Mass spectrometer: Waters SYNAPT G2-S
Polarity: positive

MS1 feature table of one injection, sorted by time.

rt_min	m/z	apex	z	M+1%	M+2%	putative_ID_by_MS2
4.72	373.145	6.5e3	-	-	-
4.72	253.142	3.7e3	-	-	-
4.80	457.203	6.0e3	1	29	-
4.80	229.086	4.2e3	-	-	-
4.86	537.230	3.6e3	-	-	-
4.92	286.201	1.1e6	1	14	-
4.92	227.128	3.7e4	-	-	-
4.92	333.131	8.4e3	-	-	-
4.92	249.110	7.3e3	-	-	-
5.00	267.120	2.0e5	1	11	-
5.00	370.222	1.9e4	1	19	-
5.00	209.117	1.4e4	-	-	-
5.00	283.085	1.3e4	1	12	-
5.00	298.050	8.2e3	-	-	-
5.00	151.076	7.9e3	-	-	-
5.00	289.102	7.8e3	1	15	-
5.00	191.107	5.6e3	1	17	-
5.00	542.179	4.8e3	-	-	-
5.00	247.133	4.4e3	-	-	-
5.00	254.060	3.8e3	-	-	-
5.00	299.056	3.8e3	-	-	-
5.05	305.101	4.6e3	-	-	-
5.13	330.227	5.7e4	-	-	-
5.13	407.167	8.0e3	-	-	-
5.19	385.146	7.0e3	-	-	-
5.19	195.912	4.1e3	-	-	-
5.19	190.933	4.0e3	-	-	-
5.33	328.211	1.3e4	1	23	-
5.33	297.167	7.0e3	1	16	-
5.39	463.156	1.8e5	1	21	-	C21H28NaO10+
5.39	151.076	4.2e4	-	-	-
5.39	223.094	1.9e4	1	11	-
5.39	264.135	1.7e4	-	-	-
5.39	247.133	1.4e4	-	-	-
5.39	374.253	1.1e4	-	-	-
5.39	240.065	1.1e4	-	-	-
5.39	265.142	9.6e3	-	-	-
5.39	254.023	9.0e3	-	-	-
5.39	239.059	7.3e3	-	-	-
5.39	485.138	5.7e3	-	-	-
5.39	245.076	4.6e3	-	-	-
5.39	229.123	4.2e3	-	-	-
5.39	147.081	3.9e3	-	-	-
5.47	409.146	5.2e3	1	22	-
5.47	137.988	3.8e3	-	-	-
5.52	286.201	2.8e4	1	17	-
5.52	295.152	5.0e3	-	-	-
5.52	137.097	4.7e3	-	-	-
5.60	259.096	4.5e3	-	-	-
5.60	425.140	4.0e3	1	27	-
5.66	373.146	8.0e3	-	-	-
5.66	453.172	6.8e3	-	-	-
5.74	125.097	8.3e3	-	-	-
5.74	245.117	5.1e3	-	-	-
5.74	271.205	4.9e3	-	-	-
5.80	416.264	6.3e4	-	-	-
5.80	267.121	2.4e4	-	-	-
5.80	509.161	7.4e3	-	-	-
5.80	298.201	7.3e3	-	-	-
5.80	311.163	6.3e3	-	-	-
5.80	311.146	3.7e3	-	-	-
5.86	330.227	2.7e5	1	17	-
5.86	341.120	1.8e4	-	-	-
5.86	288.217	1.7e4	-	-	-
5.86	356.243	7.8e3	-	-	-
5.86	199.022	7.6e3	-	-	-
5.86	365.192	3.8e3	-	-	-
5.86	130.066	3.8e3	-	-	-
5.94	372.238	5.1e4	-	-	-
5.94	469.203	2.8e4	-	-	-
5.94	305.100	1.0e4	-	-	-
5.94	295.151	8.5e3	-	-	-
5.94	137.060	8.1e3	-	-	-
5.94	235.132	5.5e3	-	-	-
5.94	287.125	5.4e3	-	-	-
5.94	293.173	3.9e3	-	-	-
5.94	431.184	3.8e3	-	-	-
6.00	329.175	9.4e4	-	-	-
6.00	527.188	4.7e4	-	-	-
6.00	316.194	2.7e4	-	-	-
6.00	463.156	2.3e4	-	-	-
6.00	165.091	1.8e4	-	-	-
6.00	435.162	1.5e4	-	-	-
6.00	533.234	8.3e3	-	-	-
6.00	201.127	8.0e3	-	-	-
6.00	151.076	8.0e3	-	-	-
6.00	259.131	4.0e3	-	-	-
6.00	440.166	3.9e3	-	-	-
6.00	247.133	3.5e3	-	-	-
6.00	180.102	3.5e3	-	-	-
6.08	310.201	1.5e6	1	16	-
6.08	251.128	3.9e4	1	16	-
6.08	273.109	1.4e4	1	16	-
6.08	385.147	1.3e4	-	-	-
6.08	332.183	1.1e4	-	-	-
6.08	412.284	9.8e3	-	-	-
6.08	204.087	8.5e3	-	-	-
6.08	455.188	6.0e3	1	29	-
6.08	427.157	5.1e3	-	-	-
6.08	131.086	4.8e3	-	-	-
6.14	300.217	8.5e5	1	16	-	C16H30NO4+
6.14	565.260	1.7e5	1	26	-	C27H42NaO11+
6.14	331.227	1.0e5	1	21	-	C21H31O3+
6.14	347.221	5.1e4	1	22	-
6.14	563.245	3.8e4	1	28	-	C27H40NaO11+
6.14	271.205	3.0e4	-	-	-
6.14	247.094	2.9e4	-	-	-
6.14	507.258	2.5e4	1	28	-
6.14	329.211	2.4e4	-	-	-
6.14	349.237	2.0e4	-	-	-
6.14	489.248	1.6e4	-	-	-
6.14	525.268	1.5e4	-	-	-
6.14	291.119	1.1e4	-	-	-
6.14	189.091	1.1e4	-	-	-
6.14	207.102	1.0e4	-	-	-
6.14	471.219	9.7e3	-	-	-
6.14	493.167	9.7e3	-	-	-
6.14	161.096	8.7e3	-	-	-
6.14	139.112	7.4e3	-	-	-
6.14	295.205	6.6e3	-	-	-
6.14	145.065	5.5e3	-	-	-
6.14	147.080	5.5e3	-	-	-
6.14	263.126	5.0e3	-	-	-
6.14	317.211	4.4e3	-	-	-
6.22	457.203	1.0e5	-	-	-
6.22	330.227	1.8e4	-	-	-
6.22	374.253	1.5e4	-	-	-
6.22	360.274	1.4e4	-	-	-
6.22	151.112	9.6e3	-	-	-
6.22	179.107	9.4e3	-	-	-
6.22	223.170	8.8e3	-	-	-
6.22	133.102	8.3e3	-	-	-
6.22	318.210	7.2e3	-	-	-
6.22	205.159	4.9e3	-	-	-
6.22	297.221	4.8e3	-	-	-
6.22	301.141	4.3e3	-	-	-
6.22	479.186	4.2e3	-	-	-
6.22	332.188	4.2e3	-	-	-
6.22	409.146	3.7e3	-	-	-
6.22	393.223	3.6e3	1	37	-
6.28	358.258	2.5e4	-	-	-	C19H36NO5+
6.28	281.136	1.6e4	-	-	-
6.28	411.162	1.4e4	1	17	-
6.28	490.263	1.1e4	1	38	-
6.28	297.167	9.0e3	-	-	-
6.28	121.102	6.9e3	-	-	-
6.28	333.243	6.2e3	-	-	-
6.28	217.032	6.2e3	-	-	-
6.28	281.173	5.8e3	-	-	-
6.28	145.102	4.5e3	-	-	-
6.28	221.154	3.7e3	-	-	-
6.34	505.239	4.6e4	-	-	-
6.34	289.219	2.9e4	-	-	-
6.34	253.195	1.7e4	-	-	-
6.34	245.154	1.2e4	-	-	-
6.34	149.097	1.2e4	-	-	-
6.34	477.172	1.1e4	-	-	-
6.34	382.258	9.6e3	-	-	-
6.34	323.183	9.3e3	1	19	-
6.34	279.157	4.9e3	-	-	-
6.34	159.117	3.6e3	-	-	-
6.42	312.217	2.4e5	1	16	-
6.42	253.143	9.3e3	-	-	-
6.42	267.122	8.8e3	-	-	-
6.42	499.247	5.7e3	-	-	-
6.42	354.227	5.7e3	-	-	-
6.42	275.127	5.0e3	-	-	-
6.42	415.192	4.3e3	-	-	-
6.42	283.151	3.8e3	-	-	-
6.42	441.173	3.6e3	-	-	-
6.48	287.200	1.0e5	-	-	-	C19H27O2+
6.48	503.224	5.1e4	-	-	-
6.48	344.243	4.4e4	1	18	-
6.48	400.269	1.6e4	-	-	-
6.48	562.321	1.3e4	-	-	-
6.48	549.266	1.1e4	-	-	-
6.48	293.135	1.1e4	-	-	-
6.48	372.274	8.6e3	-	-	-
6.48	269.190	8.2e3	-	-	-
6.48	349.199	8.1e3	-	-	-
6.48	487.283	7.8e3	-	-	-
6.48	413.178	7.0e3	-	-	-
6.48	453.172	7.0e3	-	-	-
6.48	319.161	6.7e3	-	-	-
6.48	162.113	6.2e3	-	-	-
6.48	297.181	6.1e3	-	-	-
6.48	305.173	4.9e3	-	-	-
6.48	373.274	4.9e3	-	-	-
6.48	247.169	4.0e3	-	-	-
6.48	229.159	3.9e3	-	-	-
6.48	187.148	3.7e3	-	-	-
6.48	205.123	3.6e3	-	-	-
6.56	302.233	8.3e5	1	15	-
6.56	365.120	1.8e4	-	-	-
6.56	153.128	1.7e4	-	-	-
6.56	177.092	1.3e4	-	-	-
6.56	437.177	1.3e4	-	-	-
6.56	135.117	1.1e4	-	-	-
6.56	391.208	1.0e4	-	-	-
6.56	439.193	8.8e3	1	25	-
6.56	529.261	8.0e3	-	-	-
6.56	199.022	6.9e3	-	-	-
6.56	261.147	6.6e3	-	-	-
6.56	257.153	6.3e3	-	-	-
6.56	324.216	5.8e3	-	-	-
6.56	293.174	5.7e3	-	-	-
6.56	265.141	5.7e3	-	-	-
6.56	239.163	5.0e3	-	-	-
6.56	395.239	4.7e3	-	-	-
6.56	425.178	4.2e3	-	-	-
6.62	448.305	4.9e4	-	-	-
6.62	465.172	3.0e4	-	-	-
6.62	504.279	1.5e4	-	-	-
6.62	553.261	8.1e3	-	-	-
6.62	191.107	6.1e3	-	-	-
6.62	231.138	5.2e3	-	-	-
6.62	371.258	4.7e3	-	-	-
6.62	163.076	4.1e3	-	-	-
6.71	314.233	8.4e5	1	15	-
6.71	513.299	6.5e4	-	-	-
6.71	356.243	5.6e4	1	19	-
6.71	430.295	4.9e4	1	31	-
6.71	295.151	2.6e4	-	-	-
6.71	355.263	1.7e4	1	27	-
6.71	204.087	1.4e4	-	-	-
6.71	367.136	1.3e4	-	-	-
6.71	459.219	9.2e3	-	-	-
6.71	451.193	9.2e3	-	-	-
6.71	535.250	8.5e3	-	-	-
6.71	501.262	8.1e3	-	-	-
6.71	317.136	8.0e3	-	-	-
6.71	277.142	7.9e3	-	-	-
6.71	316.194	7.9e3	-	-	-
6.71	411.162	7.4e3	-	-	-
6.71	426.266	6.8e3	-	-	-
6.71	151.076	4.9e3	-	-	-
6.71	437.214	3.9e3	-	-	-
6.77	338.232	5.8e4	-	-	-
6.77	446.290	1.8e4	-	-	-
6.77	450.215	1.1e4	-	-	-
6.77	326.233	8.7e3	-	-	-
6.77	443.188	7.8e3	-	-	-
6.77	428.279	7.7e3	-	-	-
6.77	318.173	6.5e3	-	-	-
6.77	486.282	4.7e3	-	-	-
6.77	379.246	4.3e3	-	-	-
6.77	453.208	4.2e3	1	34	-
6.77	299.198	3.8e3	-	-	-
6.82	358.259	6.2e5	-	-	-
6.82	386.290	5.2e4	-	-	-
6.82	316.248	4.7e4	-	-	-
6.82	357.279	3.4e4	-	-	-
6.82	169.105	2.3e4	-	-	-
6.82	518.295	2.0e4	-	-	-
6.82	519.219	1.8e4	-	-	-
6.82	391.135	1.4e4	-	-	-
6.82	161.133	1.0e4	-	-	-
6.82	321.169	9.8e3	-	-	-
6.82	165.091	8.2e3	-	-	-
6.82	319.190	7.9e3	-	-	-
6.82	380.242	5.7e3	-	-	-
6.82	301.180	5.1e3	-	-	-
6.82	179.144	5.0e3	-	-	-
6.82	465.209	4.7e3	-	-	-
6.82	495.221	4.1e3	-	-	-
6.82	137.133	3.9e3	-	-	-
6.82	119.086	3.6e3	-	-	-
6.91	412.284	8.6e4	1	26	-
6.91	535.287	7.6e4	-	-	-	C27H44NaO9+
6.91	257.226	5.3e4	-	-	-
6.91	470.287	2.8e4	-	-	-
6.91	441.209	1.4e4	1	21	-
6.91	432.310	1.4e4	-	-	-
6.91	337.253	1.3e4	-	-	-
6.91	317.174	1.2e4	-	-	-
6.91	283.242	1.0e4	-	-	-
6.91	415.193	5.8e3	-	-	-
6.91	275.127	5.4e3	-	-	-
6.91	301.252	5.3e3	-	-	-
6.91	537.267	4.6e3	-	-	-
6.91	533.235	4.4e3	1	27	-
6.91	317.211	4.2e3	-	-	-
6.91	285.185	4.0e3	-	-	-
6.91	319.241	3.8e3	-	-	-
6.97	328.248	2.7e5	1	17	-
6.97	414.299	2.7e4	1	31	-
6.97	369.152	2.0e4	1	16	-
6.97	251.128	1.9e4	-	-	-
6.97	340.248	1.7e4	-	-	-
6.97	261.110	8.9e3	-	-	-
6.97	344.188	7.3e3	-	-	-
6.97	523.286	6.9e3	-	-	-
7.05	255.211	6.0e4	-	-	-	C19H27+
7.05	489.245	4.0e4	-	-	-
7.05	273.221	1.7e4	-	-	-
7.05	393.152	1.2e4	-	-	-
7.05	479.224	9.4e3	-	-	-
7.05	427.158	9.1e3	-	-	-
7.05	523.249	5.7e3	-	-	-
7.05	199.149	3.6e3	-	-	-
7.11	384.274	3.2e4	-	-	-
7.11	283.172	2.8e4	-	-	-
7.11	589.297	1.7e4	-	-	-
7.11	533.271	1.6e4	-	-	-
7.11	163.149	9.1e3	-	-	-
7.11	479.274	3.6e3	-	-	-
7.19	555.309	3.3e5	1	28	-
7.19	531.308	1.9e4	-	-	-
7.19	382.258	6.7e3	-	-	-
7.19	377.229	3.8e3	-	-	-
7.24	342.264	8.5e4	-	-	-
7.24	355.263	6.1e4	1	24	-
7.24	234.625	3.1e4	-	-	-
7.24	373.273	2.3e4	-	-	-
7.24	338.256	4.2e3	-	-	-
7.30	383.167	4.9e3	-	-	-
7.38	557.324	3.0e4	-	-	-
7.38	288.290	2.3e4	-	-	-
7.38	412.284	1.1e4	-	-	-
7.38	395.167	9.5e3	-	-	-
7.38	439.194	5.5e3	-	-	-
7.44	368.279	4.0e4	-	-	-
7.44	519.255	7.5e3	-	-	-
7.44	303.231	3.7e3	-	-	-
7.52	299.125	1.6e5	-	-	-
7.52	416.315	3.8e4	1	29	-
7.52	259.133	2.3e4	-	-	-
7.52	149.024	1.5e4	-	-	-
7.58	531.219	7.4e4	-	-	-
7.58	463.231	3.9e4	-	-	-
7.58	287.200	1.6e4	-	-	-
7.58	449.250	3.6e3	1	24	-
8.04	337.104	7.4e3	-	-	-
8.04	307.187	3.6e3	-	-	-
8.18	359.240	3.1e4	1	16	-
8.18	332.331	2.0e4	-	-	-
8.24	241.178	7.1e3	-	-	-
8.37	139.988	3.9e3	1	13	-
8.45	289.154	5.2e3	-	-	-
8.59	360.363	9.2e3	-	-	-
8.64	365.136	4.5e4	1	20	-
8.64	381.110	4.7e3	-	-	-
8.64	335.219	3.6e3	-	-	-
8.70	335.126	1.4e5	-	-	-
8.70	351.100	4.2e4	-	-	-
8.70	313.235	8.8e3	-	-	-
8.70	269.209	4.1e3	-	-	-
8.78	507.294	4.8e3	-	-	-
8.84	301.141	2.0e4	-	-	-
8.84	639.382	5.2e3	-	-	-
9.06	639.407	6.3e3	-	-	-
9.06	327.250	4.1e3	-	-	-
9.11	350.266	1.0e4	-	-	-
9.11	331.224	5.5e3	1	19	-
9.11	375.250	5.1e3	-	-	-
9.11	463.302	4.6e3	-	-	-
9.11	419.276	4.6e3	-	-	-
9.11	282.278	3.6e3	-	-	-
9.17	363.250	3.7e3	-	-	-
9.25	297.240	1.5e4	1	20	-
9.31	341.266	7.3e3	1	19	-
9.53	170.097	6.6e3	-	-	-
9.53	327.230	4.1e3	-	-	-
9.59	311.256	5.2e4	1	18	2
9.59	355.282	2.2e4	1	19	-
9.59	256.264	1.8e4	-	-	-
9.64	399.308	9.9e3	1	29	-
9.64	443.333	8.3e3	-	-	-
9.64	337.235	4.7e3	1	21	-
9.64	487.359	3.7e3	-	-	-
9.72	668.617	5.5e3	-	-	-
9.86	325.271	1.5e4	1	22	-
9.86	369.297	4.6e3	1	23	-
9.92	550.627	2.7e4	-	-	-
10.00	311.126	3.7e3	1	18	-
10.67	413.265	2.6e4	1	22	2
10.67	393.297	1.7e4	1	25	-
10.67	429.240	1.6e4	1	27	-
10.67	397.328	3.7e3	-	-	-
10.94	338.341	2.0e4	-	-	-
11.14	457.270	4.2e3	1	32	-
11.20	441.297	5.7e3	1	24	7
11.33	217.105	6.9e3	-	-	-
12.35	610.183	1.4e4	1	58	44
12.35	229.141	5.5e3	-	-	-
12.35	631.112	4.7e3	1	49	38
12.35	215.126	3.9e3	-	-	-
12.47	553.387	4.8e3	-	-	-
12.54	521.379	4.5e3	-	-	-
12.68	684.201	4.8e3	-	-	-
12.68	685.201	3.8e3	1	69	34
12.68	125.083	3.6e3	-	-	-
12.74	173.079	7.3e3	-	-	-
12.88	685.434	6.1e3	-	-	-
13.21	258.899	4.9e3	-	-	-
13.21	128.144	3.6e3	-	-	-
13.29	226.952	1.3e4	1	4	-
13.29	242.925	1.2e4	-	-	-
13.29	362.926	6.7e3	-	-	-
13.29	446.887	6.1e3	-	-	-
